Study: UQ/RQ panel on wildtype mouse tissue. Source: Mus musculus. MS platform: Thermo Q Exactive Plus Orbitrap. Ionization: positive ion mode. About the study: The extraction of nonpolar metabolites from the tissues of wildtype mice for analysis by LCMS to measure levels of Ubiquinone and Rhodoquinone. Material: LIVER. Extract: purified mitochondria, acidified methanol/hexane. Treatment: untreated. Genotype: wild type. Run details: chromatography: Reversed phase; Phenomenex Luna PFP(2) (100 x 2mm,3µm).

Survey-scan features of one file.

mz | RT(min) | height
817.448 | 9.01 | 2.2e4
931.682 | 9.01 | 1.9e4
881.651 | 9.02 | 2.2e4
605.422 | 9.02 | 2.2e4
702.537 | 9.02 | 2.1e4
669.423 | 9.02 | 1.9e4
938.717 | 9.02 | 1.8e4
658.511 | 9.02 | 2.7e4
925.741 | 9.02 | 2.3e4
767.530 | 9.02 | 2.1e4
944.715 | 9.02 | 1.9e4
938.722 | 9.02 | 1.9e4
945.726 | 9.02 | 2.0e4
638.615 | 9.03 | 2.3e4
879.603 | 9.03 | 2.1e4
610.633 | 9.04 | 4.3e4
835.571 | 9.04 | 1.9e4
649.447 | 9.04 | 2.0e4
686.435 | 9.05 | 2.6e4
913.712 | 9.05 | 2.8e4
638.604 | 9.05 | 2.3e4
885.696 | 9.07 | 2.6e4
934.703 | 9.07 | 1.9e4
701.405 | 9.07 | 3.3e4
621.444 | 9.07 | 2.7e4
879.610 | 9.07 | 2.1e4
793.576 | 9.08 | 1.9e4
638.601 | 9.08 | 1.8e4
865.673 | 9.08 | 2.4e4
899.738 | 9.08 | 2.2e4
661.502 | 9.08 | 2.1e4
638.641 | 9.08 | 2.0e4
839.642 | 9.08 | 1.9e4
701.413 | 9.10 | 2.9e4
939.714 | 9.10 | 1.9e4
871.730 | 9.11 | 1.9e4
701.405 | 9.12 | 3.5e4
915.690 | 9.12 | 3.0e4
871.725 | 9.12 | 2.8e4
881.638 | 9.12 | 2.0e4
939.726 | 9.13 | 2.3e4
727.458 | 9.13 | 1.9e4
621.441 | 9.13 | 3.1e4
881.649 | 9.13 | 1.9e4
605.420 | 9.13 | 1.8e4
753.514 | 9.14 | 1.9e4
750.522 | 9.14 | 2.7e4
908.683 | 9.14 | 2.4e4
889.670 | 9.14 | 2.0e4
702.533 | 9.14 | 1.9e4
610.632 | 9.15 | 4.4e4
841.684 | 9.15 | 2.0e4
661.505 | 9.15 | 1.8e4
925.724 | 9.16 | 1.8e4
645.507 | 9.16 | 2.1e4
865.675 | 9.17 | 2.5e4
751.526 | 9.17 | 2.1e4
807.569 | 9.21 | 2.4e4
881.639 | 9.21 | 2.3e4
905.631 | 9.21 | 2.0e4
605.528 | 9.21 | 2.0e4
891.689 | 9.21 | 5.4e4
910.697 | 9.21 | 4.0e4
898.748 | 9.21 | 3.4e4
913.711 | 9.21 | 3.4e4
870.716 | 9.21 | 2.9e4
915.690 | 9.21 | 2.7e4
924.758 | 9.21 | 2.7e4
941.701 | 9.21 | 2.7e4
884.683 | 9.21 | 2.6e4
625.400 | 9.21 | 2.6e4
939.722 | 9.21 | 2.6e4
936.714 | 9.21 | 2.4e4
931.683 | 9.21 | 2.2e4
669.424 | 9.21 | 2.0e4
835.572 | 9.21 | 1.8e4
701.409 | 9.21 | 3.5e4
933.696 | 9.21 | 3.5e4
865.672 | 9.21 | 2.4e4
908.688 | 9.21 | 2.4e4
945.729 | 9.21 | 2.1e4
632.649 | 9.21 | 2.1e4
886.707 | 9.21 | 2.0e4
889.665 | 9.21 | 1.8e4
882.656 | 9.21 | 1.9e4
748.554 | 9.23 | 1.8e4
934.692 | 9.24 | 1.8e4
638.615 | 9.24 | 2.5e4
638.617 | 9.26 | 2.7e4
907.675 | 9.27 | 4.3e4
885.697 | 9.27 | 3.6e4
937.700 | 9.27 | 2.7e4
941.698 | 9.27 | 2.6e4
791.545 | 9.27 | 1.9e4
727.459 | 9.28 | 1.9e4
738.506 | 9.28 | 2.4e4
638.603 | 9.29 | 2.6e4
731.484 | 9.29 | 2.1e4
908.678 | 9.29 | 2.3e4
943.715 | 9.30 | 3.0e4
870.710 | 9.30 | 2.9e4
884.685 | 9.30 | 2.7e4
889.667 | 9.30 | 2.2e4
945.733 | 9.30 | 2.1e4
866.683 | 9.30 | 2.1e4
758.574 | 9.30 | 2.2e4
697.656 | 9.30 | 1.8e4
732.558 | 9.31 | 2.3e4
780.551 | 9.31 | 2.0e4
768.551 | 9.32 | 2.0e4
865.682 | 9.32 | 2.1e4
925.719 | 9.32 | 1.9e4
793.583 | 9.32 | 1.9e4
643.521 | 9.33 | 1.9e4
732.560 | 9.33 | 1.9e4
934.697 | 9.33 | 1.9e4
939.721 | 9.34 | 2.1e4
768.546 | 9.35 | 2.2e4
807.569 | 9.35 | 2.4e4
702.535 | 9.35 | 1.9e4
886.706 | 9.35 | 2.0e4
924.751 | 9.35 | 1.8e4
731.486 | 9.36 | 1.9e4
638.608 | 9.38 | 2.2e4
732.561 | 9.38 | 2.1e4
701.408 | 9.38 | 3.6e4
791.549 | 9.39 | 1.9e4
810.555 | 9.39 | 2.1e4
879.608 | 9.40 | 1.9e4
913.713 | 9.40 | 3.1e4
870.717 | 9.40 | 3.2e4
899.734 | 9.40 | 1.8e4
638.609 | 9.41 | 2.1e4
881.653 | 9.42 | 2.0e4
925.736 | 9.42 | 2.0e4
601.476 | 9.43 | 1.9e4
610.631 | 9.44 | 4.1e4
881.643 | 9.44 | 2.6e4
767.530 | 9.44 | 2.2e4
780.544 | 9.45 | 2.0e4
835.572 | 9.45 | 1.9e4
939.722 | 9.46 | 2.6e4
701.408 | 9.46 | 3.7e4
669.626 | 9.47 | 2.1e4
841.680 | 9.47 | 2.0e4
660.493 | 9.47 | 2.2e4
731.483 | 9.47 | 2.2e4
727.460 | 9.48 | 2.1e4
751.525 | 9.48 | 2.0e4
883.676 | 9.49 | 4.0e4
871.728 | 9.49 | 2.1e4
889.668 | 9.49 | 2.0e4
632.639 | 9.49 | 2.0e4
908.686 | 9.49 | 2.5e4
879.610 | 9.49 | 1.9e4
898.747 | 9.49 | 3.1e4
780.550 | 9.49 | 2.0e4
649.441 | 9.50 | 1.9e4
645.505 | 9.50 | 1.8e4
925.729 | 9.52 | 2.3e4
751.527 | 9.52 | 1.9e4
937.709 | 9.55 | 3.5e4
701.405 | 9.55 | 3.1e4
726.456 | 9.55 | 2.2e4
685.436 | 9.55 | 7.7e4
898.750 | 9.55 | 2.9e4
666.638 | 9.55 | 2.3e4
939.731 | 9.55 | 2.3e4
871.726 | 9.55 | 2.1e4
744.571 | 9.56 | 2.0e4
645.504 | 9.57 | 1.9e4
701.411 | 9.57 | 2.6e4
661.504 | 9.57 | 2.3e4
669.419 | 9.58 | 1.9e4
787.491 | 9.58 | 1.8e4
701.408 | 9.60 | 4.0e4
621.446 | 9.60 | 2.6e4
751.529 | 9.61 | 1.9e4
601.477 | 9.61 | 1.8e4
666.643 | 9.62 | 1.9e4
881.659 | 9.62 | 2.3e4
863.629 | 9.62 | 1.9e4
939.734 | 9.63 | 2.1e4
886.706 | 9.63 | 1.8e4
686.545 | 9.63 | 2.2e4
879.608 | 9.63 | 2.0e4
632.649 | 9.64 | 1.9e4
909.693 | 9.64 | 7.2e4
867.691 | 9.64 | 5.6e4
918.705 | 9.64 | 3.9e4
898.748 | 9.64 | 3.5e4
933.697 | 9.64 | 3.4e4
912.710 | 9.64 | 3.1e4
884.684 | 9.64 | 2.9e4
915.689 | 9.64 | 2.9e4
871.726 | 9.64 | 2.9e4
936.716 | 9.64 | 2.4e4
841.677 | 9.64 | 1.9e4
937.720 | 9.64 | 3.3e4
941.701 | 9.64 | 2.7e4
638.616 | 9.64 | 2.7e4
931.682 | 9.64 | 2.2e4
889.665 | 9.64 | 1.9e4
610.633 | 9.64 | 4.3e4
635.463 | 9.64 | 3.0e4
611.620 | 9.65 | 2.0e4
835.568 | 9.65 | 1.9e4
865.676 | 9.66 | 2.8e4
924.757 | 9.66 | 2.3e4
916.682 | 9.66 | 1.9e4
881.643 | 9.67 | 2.2e4
908.687 | 9.67 | 2.6e4
925.756 | 9.67 | 2.4e4
865.678 | 9.67 | 2.3e4
939.722 | 9.67 | 2.3e4
899.751 | 9.67 | 2.0e4
841.682 | 9.67 | 1.9e4
889.669 | 9.67 | 1.9e4
882.666 | 9.67 | 1.9e4
697.656 | 9.67 | 1.9e4
945.730 | 9.67 | 1.8e4
660.499 | 9.68 | 1.8e4
913.715 | 9.68 | 2.9e4
669.625 | 9.68 | 2.1e4
645.508 | 9.68 | 1.9e4
884.698 | 9.69 | 1.9e4
661.500 | 9.69 | 2.0e4
941.706 | 9.69 | 1.8e4
679.484 | 9.70 | 3.0e4
652.420 | 9.70 | 2.2e4
616.587 | 9.70 | 5.6e4
608.387 | 9.70 | 4.8e4
881.398 | 9.70 | 3.9e4
704.520 | 9.70 | 2.6e4
696.430 | 9.70 | 2.2e4
761.479 | 9.70 | 5.5e4
638.655 | 9.70 | 5.4e4
736.504 | 9.70 | 4.7e4
896.732 | 9.70 | 3.6e4
672.525 | 9.70 | 2.5e4
649.433 | 9.70 | 2.4e4
687.436 | 9.70 | 2.3e4
985.628 | 9.70 | 5.4e4
813.509 | 9.70 | 5.3e4
804.569 | 9.70 | 4.5e4
605.414 | 9.70 | 2.1e4
669.418 | 9.70 | 2.1e4
726.507 | 9.71 | 4.3e4
870.456 | 9.71 | 3.5e4
632.639 | 9.71 | 2.3e4
899.466 | 9.71 | 6.5e4
808.939 | 9.71 | 5.4e4
779.590 | 9.71 | 5.3e4
723.516 | 9.71 | 4.2e4
719.538 | 9.71 | 3.2e4
835.593 | 9.71 | 2.9e4
647.496 | 9.71 | 2.3e4
734.536 | 9.71 | 2.3e4
797.587 | 9.71 | 7.9e4
810.591 | 9.71 | 7.0e4
928.455 | 9.71 | 5.1e4
748.532 | 9.71 | 4.5e4
916.421 | 9.71 | 4.3e4
771.433 | 9.71 | 3.8e4
799.467 | 9.71 | 3.8e4
862.968 | 9.71 | 3.3e4
797.419 | 9.71 | 7.9e4
954.769 | 9.71 | 6.8e4
843.436 | 9.71 | 5.8e4
872.719 | 9.71 | 5.7e4
951.327 | 9.71 | 5.0e4
874.460 | 9.71 | 5.0e4
800.469 | 9.71 | 4.9e4
984.376 | 9.71 | 4.9e4
816.542 | 9.71 | 4.9e4
728.553 | 9.71 | 4.7e4
924.921 | 9.71 | 3.6e4
773.562 | 9.71 | 3.4e4
633.641 | 9.71 | 2.1e4
977.377 | 9.72 | 5.9e4
961.879 | 9.72 | 4.3e4
807.999 | 9.72 | 3.5e4
975.378 | 9.72 | 6.3e4
871.459 | 9.72 | 5.9e4
835.943 | 9.72 | 5.3e4
944.358 | 9.72 | 4.9e4
912.944 | 9.72 | 4.0e4
864.976 | 9.72 | 4.0e4
632.769 | 9.72 | 3.8e4
608.627 | 9.72 | 3.4e4
915.927 | 9.72 | 3.3e4
999.379 | 9.72 | 2.6e4
926.752 | 9.72 | 2.2e4
997.368 | 9.72 | 5.2e4
871.927 | 9.72 | 3.6e4
799.988 | 9.72 | 2.7e4
604.626 | 9.72 | 2.5e4
947.379 | 9.72 | 5.6e4
944.893 | 9.72 | 5.0e4
969.871 | 9.72 | 4.7e4
955.795 | 9.72 | 4.6e4
946.382 | 9.72 | 4.2e4
663.337 | 9.72 | 3.9e4
631.776 | 9.72 | 3.5e4
952.904 | 9.72 | 3.4e4
621.750 | 9.72 | 3.0e4
989.366 | 9.73 | 4.5e4
632.777 | 9.73 | 4.1e4
614.131 | 9.73 | 3.3e4
729.413 | 9.73 | 3.2e4
702.537 | 9.73 | 2.7e4
934.413 | 9.73 | 6.7e4
983.368 | 9.73 | 6.4e4
754.561 | 9.73 | 6.1e4
877.493 | 9.73 | 6.1e4
808.940 | 9.73 | 5.7e4
802.009 | 9.73 | 5.6e4
945.368 | 9.73 | 4.3e4
964.891 | 9.73 | 4.2e4
832.455 | 9.73 | 4.1e4
992.998 | 9.73 | 3.9e4
601.515 | 9.73 | 2.9e4
622.632 | 9.73 | 2.8e4
956.354 | 9.73 | 7.9e4
877.947 | 9.73 | 7.5e4
864.960 | 9.73 | 7.2e4
917.433 | 9.73 | 6.8e4
931.399 | 9.73 | 6.6e4
986.350 | 9.73 | 6.2e4
930.929 | 9.73 | 6.1e4
955.372 | 9.73 | 6.1e4
961.884 | 9.73 | 5.8e4
985.370 | 9.73 | 5.5e4
914.913 | 9.73 | 5.2e4
957.899 | 9.73 | 5.1e4
613.134 | 9.73 | 4.0e4
965.874 | 9.73 | 3.8e4
954.340 | 9.73 | 3.8e4
720.557 | 9.73 | 2.8e4
600.490 | 9.73 | 2.7e4
837.445 | 9.73 | 8.1e4
894.433 | 9.73 | 8.0e4
909.916 | 9.73 | 7.9e4
996.380 | 9.73 | 7.8e4
978.364 | 9.73 | 7.5e4
797.448 | 9.73 | 7.1e4
970.872 | 9.73 | 6.6e4
912.431 | 9.73 | 6.2e4
908.900 | 9.73 | 5.8e4
809.929 | 9.73 | 5.2e4
904.931 | 9.73 | 4.8e4
932.904 | 9.73 | 4.7e4
952.893 | 9.73 | 4.5e4
855.981 | 9.73 | 4.5e4
614.629 | 9.73 | 4.2e4
941.917 | 9.73 | 4.0e4
624.616 | 9.73 | 3.8e4
618.135 | 9.73 | 3.4e4
998.382 | 9.73 | 3.3e4
679.585 | 9.73 | 2.8e4
977.346 | 9.74 | 7.4e4
932.431 | 9.74 | 7.3e4
939.411 | 9.74 | 7.3e4
953.422 | 9.74 | 7.1e4
920.901 | 9.74 | 7.0e4
782.991 | 9.74 | 6.7e4
926.408 | 9.74 | 6.4e4
863.955 | 9.74 | 6.2e4
889.911 | 9.74 | 6.2e4
808.009 | 9.74 | 6.1e4
876.488 | 9.74 | 6.0e4
913.416 | 9.74 | 6.0e4
990.364 | 9.74 | 5.7e4
960.875 | 9.74 | 5.5e4
943.909 | 9.74 | 5.5e4
934.913 | 9.74 | 5.3e4
897.929 | 9.74 | 5.2e4
917.917 | 9.74 | 5.2e4
971.891 | 9.74 | 4.8e4
922.906 | 9.74 | 4.7e4
948.356 | 9.74 | 4.5e4
605.643 | 9.74 | 4.4e4
939.928 | 9.74 | 4.4e4
927.918 | 9.74 | 4.2e4
963.888 | 9.74 | 3.9e4
818.986 | 9.74 | 3.8e4
743.448 | 9.74 | 3.8e4
901.750 | 9.74 | 2.7e4
802.002 | 9.74 | 7.5e4
880.946 | 9.74 | 6.8e4
943.478 | 9.74 | 6.5e4
893.903 | 9.74 | 6.1e4
989.382 | 9.74 | 5.7e4
906.921 | 9.74 | 5.5e4
903.913 | 9.74 | 4.6e4
719.544 | 9.74 | 4.3e4
698.432 | 9.74 | 3.9e4
623.132 | 9.74 | 3.7e4
929.412 | 9.74 | 8.0e4
930.401 | 9.74 | 7.8e4
